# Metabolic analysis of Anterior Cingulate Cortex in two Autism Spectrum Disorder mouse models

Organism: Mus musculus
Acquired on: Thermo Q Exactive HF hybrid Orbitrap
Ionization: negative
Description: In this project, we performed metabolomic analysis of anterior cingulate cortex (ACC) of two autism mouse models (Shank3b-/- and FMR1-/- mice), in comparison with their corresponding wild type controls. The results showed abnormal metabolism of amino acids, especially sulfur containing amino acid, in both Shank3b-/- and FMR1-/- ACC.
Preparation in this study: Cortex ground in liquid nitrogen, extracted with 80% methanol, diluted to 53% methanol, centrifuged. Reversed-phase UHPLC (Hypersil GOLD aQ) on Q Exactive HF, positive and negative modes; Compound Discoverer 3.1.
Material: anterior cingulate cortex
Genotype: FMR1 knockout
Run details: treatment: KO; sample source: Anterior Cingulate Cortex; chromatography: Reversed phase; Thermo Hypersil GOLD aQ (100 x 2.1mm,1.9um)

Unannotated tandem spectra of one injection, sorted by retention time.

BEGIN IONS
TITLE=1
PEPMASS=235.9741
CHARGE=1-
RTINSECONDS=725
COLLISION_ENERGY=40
59.014 999
191.985 70
235.974 43
END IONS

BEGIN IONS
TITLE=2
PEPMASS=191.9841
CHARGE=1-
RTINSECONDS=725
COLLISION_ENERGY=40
59.014 999
107.926 57
185.202 43
END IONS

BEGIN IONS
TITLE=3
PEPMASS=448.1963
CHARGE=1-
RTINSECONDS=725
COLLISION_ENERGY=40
59.014 999
61.018 253
166.137 315
267.105 303
300.198 275
302.275 426
306.356 261
345.870 297
END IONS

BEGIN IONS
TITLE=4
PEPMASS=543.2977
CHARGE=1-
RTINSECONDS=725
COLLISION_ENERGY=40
128.055 138
130.018 227
131.014 999
157.124 584
212.752 145
302.281 192
514.123 137
END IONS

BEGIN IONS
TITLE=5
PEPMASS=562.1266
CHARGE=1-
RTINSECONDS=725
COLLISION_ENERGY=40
67.369 398
96.836 417
119.666 417
172.732 415
361.489 430
502.101 999
END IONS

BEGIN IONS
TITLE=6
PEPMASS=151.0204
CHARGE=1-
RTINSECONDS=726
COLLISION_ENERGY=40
72.069 61
131.014 999
132.013 240
136.017 194
END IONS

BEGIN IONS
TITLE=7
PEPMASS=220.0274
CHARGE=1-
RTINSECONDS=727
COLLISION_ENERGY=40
70.071 15
87.007 26
88.006 53
89.003 88
116.941 17
117.929 50
118.926 19
142.925 32
143.926 82
176.020 25
202.017 29
202.851 24
220.027 999
END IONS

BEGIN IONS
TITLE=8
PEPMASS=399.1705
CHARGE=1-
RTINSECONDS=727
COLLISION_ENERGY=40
154.948 999
172.960 80
264.062 53
265.954 60
276.879 57
302.285 76
342.682 52
374.057 56
381.158 80
399.173 77
END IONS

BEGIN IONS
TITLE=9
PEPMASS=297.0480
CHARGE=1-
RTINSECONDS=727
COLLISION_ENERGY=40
50.968 173
54.067 164
112.005 151
126.116 209
140.998 158
149.011 637
172.954 154
232.252 181
264.986 322
276.110 168
297.048 999
END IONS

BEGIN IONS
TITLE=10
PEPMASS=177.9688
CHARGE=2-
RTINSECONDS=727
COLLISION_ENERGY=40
59.014 999
60.394 95
85.032 99
114.561 80
126.550 103
149.136 96
226.385 97
302.286 170
END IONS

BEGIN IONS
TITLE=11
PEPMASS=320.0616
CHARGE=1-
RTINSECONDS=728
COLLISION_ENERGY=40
61.846 524
68.790 619
95.310 545
111.961 519
135.190 604
142.925 587
179.439 654
196.684 720
302.049 999
END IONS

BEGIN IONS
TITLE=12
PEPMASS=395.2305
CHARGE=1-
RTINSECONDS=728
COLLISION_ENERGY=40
59.014 999
79.700 438
79.981 389
114.183 490
246.367 415
246.437 431
END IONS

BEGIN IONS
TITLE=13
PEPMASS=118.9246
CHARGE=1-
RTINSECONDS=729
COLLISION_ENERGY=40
99.926 24
101.925 45
101.931 7
118.925 999
END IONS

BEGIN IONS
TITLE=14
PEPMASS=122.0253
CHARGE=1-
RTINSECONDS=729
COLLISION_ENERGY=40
66.035 320
94.030 952
122.025 999
END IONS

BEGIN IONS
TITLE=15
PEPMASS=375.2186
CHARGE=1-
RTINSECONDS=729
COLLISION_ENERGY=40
51.443 817
52.310 817
76.904 999
101.039 899
119.585 944
147.696 826
208.680 912
END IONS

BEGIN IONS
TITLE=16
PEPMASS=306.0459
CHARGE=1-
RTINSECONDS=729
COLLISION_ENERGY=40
52.918 98
130.017 116
131.014 269
174.024 850
175.021 706
190.098 98
244.025 130
262.040 97
288.035 999
302.286 123
306.046 210
END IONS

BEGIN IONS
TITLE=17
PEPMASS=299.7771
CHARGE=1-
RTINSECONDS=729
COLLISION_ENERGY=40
85.039 112
144.137 121
199.852 999
227.797 118
262.292 113
299.777 344
END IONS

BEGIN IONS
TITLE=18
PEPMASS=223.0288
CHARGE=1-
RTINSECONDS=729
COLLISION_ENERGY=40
74.991 149
89.003 53
93.002 51
149.010 116
149.141 45
151.041 45
166.064 139
169.077 43
195.140 88
206.997 85
223.030 999
END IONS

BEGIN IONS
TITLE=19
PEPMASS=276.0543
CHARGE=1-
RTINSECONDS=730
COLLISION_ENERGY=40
69.010 78
83.994 74
85.928 82
94.942 72
130.018 806
131.014 999
142.925 101
143.926 101
144.033 295
145.029 405
161.025 73
161.041 81
232.047 303
233.044 149
243.849 90
258.044 138
261.863 133
276.055 464
END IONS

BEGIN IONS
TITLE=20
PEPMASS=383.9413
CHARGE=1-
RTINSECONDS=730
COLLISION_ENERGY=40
54.989 156
59.014 999
80.962 154
182.118 148
235.975 201
265.017 171
END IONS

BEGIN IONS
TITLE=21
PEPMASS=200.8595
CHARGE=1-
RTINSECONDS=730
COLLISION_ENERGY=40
99.926 999
200.860 694
END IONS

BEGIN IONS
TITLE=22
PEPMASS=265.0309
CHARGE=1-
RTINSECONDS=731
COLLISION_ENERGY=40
74.990 50
131.014 138
133.010 999
142.925 136
175.874 70
221.024 240
265.031 236
END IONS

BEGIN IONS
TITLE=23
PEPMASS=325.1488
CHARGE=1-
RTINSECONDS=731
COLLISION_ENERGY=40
57.137 103
57.635 108
114.179 122
118.279 99
142.927 160
183.013 522
325.147 999
END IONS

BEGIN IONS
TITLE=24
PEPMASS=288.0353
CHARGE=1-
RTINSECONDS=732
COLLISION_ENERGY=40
82.124 181
88.155 152
94.154 152
142.926 539
157.499 157
161.485 164
288.035 999
END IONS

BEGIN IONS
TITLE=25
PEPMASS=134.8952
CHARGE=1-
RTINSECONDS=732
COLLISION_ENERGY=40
99.926 62
117.919 7
134.895 999
END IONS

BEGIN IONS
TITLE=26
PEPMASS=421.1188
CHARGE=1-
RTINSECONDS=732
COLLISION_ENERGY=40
209.994 281
236.864 295
251.924 359
302.325 277
403.294 289
421.119 999
END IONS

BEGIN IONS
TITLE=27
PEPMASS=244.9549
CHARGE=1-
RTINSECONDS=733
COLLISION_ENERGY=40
142.925 999
143.925 66
244.955 504
END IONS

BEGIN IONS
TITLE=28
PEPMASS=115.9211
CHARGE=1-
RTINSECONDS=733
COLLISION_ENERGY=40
99.926 398
115.921 999
END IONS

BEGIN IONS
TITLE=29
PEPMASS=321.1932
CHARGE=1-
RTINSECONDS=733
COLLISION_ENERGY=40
76.970 442
94.981 75
134.995 46
142.926 98
150.989 75
152.969 39
229.016 31
287.152 57
302.275 93
303.182 417
305.162 55
321.193 999
END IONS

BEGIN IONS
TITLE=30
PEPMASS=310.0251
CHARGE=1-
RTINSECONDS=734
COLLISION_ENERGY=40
58.719 866
82.303 955
84.000 918
108.531 886
111.826 999
161.906 921
END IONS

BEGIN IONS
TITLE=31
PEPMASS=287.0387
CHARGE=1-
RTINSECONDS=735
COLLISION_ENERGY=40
142.926 432
172.957 358
287.039 999
END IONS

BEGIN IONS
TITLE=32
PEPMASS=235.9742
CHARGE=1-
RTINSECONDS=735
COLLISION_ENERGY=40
59.014 999
191.985 79
235.974 49
END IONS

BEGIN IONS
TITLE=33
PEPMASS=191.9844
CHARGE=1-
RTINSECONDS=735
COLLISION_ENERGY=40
59.014 999
88.023 41
107.926 71
132.013 51
END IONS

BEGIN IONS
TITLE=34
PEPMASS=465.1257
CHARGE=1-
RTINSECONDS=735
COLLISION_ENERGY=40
66.948 594
101.140 573
116.929 927
198.046 659
290.908 675
465.125 999
END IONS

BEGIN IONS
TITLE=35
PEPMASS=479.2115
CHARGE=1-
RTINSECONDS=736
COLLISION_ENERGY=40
101.138 249
234.990 236
255.270 222
276.740 236
292.287 257
347.310 269
479.211 999
END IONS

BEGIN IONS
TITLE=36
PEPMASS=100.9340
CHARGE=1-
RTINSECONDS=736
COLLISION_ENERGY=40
99.926 999
99.946 12
100.926 191
100.934 316
101.017 5
101.061 161
END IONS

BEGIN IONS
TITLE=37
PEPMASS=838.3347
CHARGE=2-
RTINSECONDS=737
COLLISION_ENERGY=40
125.036 185
127.052 999
128.036 851
129.067 356
137.073 182
138.056 229
151.088 369
153.031 310
155.083 161
165.104 266
166.063 172
168.114 171
180.078 473
180.115 185
181.098 186
184.073 196
186.125 297
198.089 425
208.110 768
209.094 281
222.126 336
224.105 573
225.136 166
226.120 430
323.137 194
368.192 195
380.161 163
453.288 227
473.257 163
509.727 169
510.232 195
677.324 172
849.196 169
903.881 231
904.371 243
904.869 160
END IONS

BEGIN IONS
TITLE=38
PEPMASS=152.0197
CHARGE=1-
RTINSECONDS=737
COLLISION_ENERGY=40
101.877 42
132.013 999
133.010 319
152.019 141
END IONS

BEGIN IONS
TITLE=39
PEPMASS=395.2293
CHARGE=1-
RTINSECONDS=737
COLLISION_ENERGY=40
54.022 321
59.014 999
249.718 339
301.307 439
302.293 620
END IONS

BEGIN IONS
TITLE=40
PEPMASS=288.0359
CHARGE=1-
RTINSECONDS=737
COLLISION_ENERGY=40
65.976 208
73.072 203
80.967 206
125.921 220
142.925 277
179.015 240
249.028 204
288.036 999
END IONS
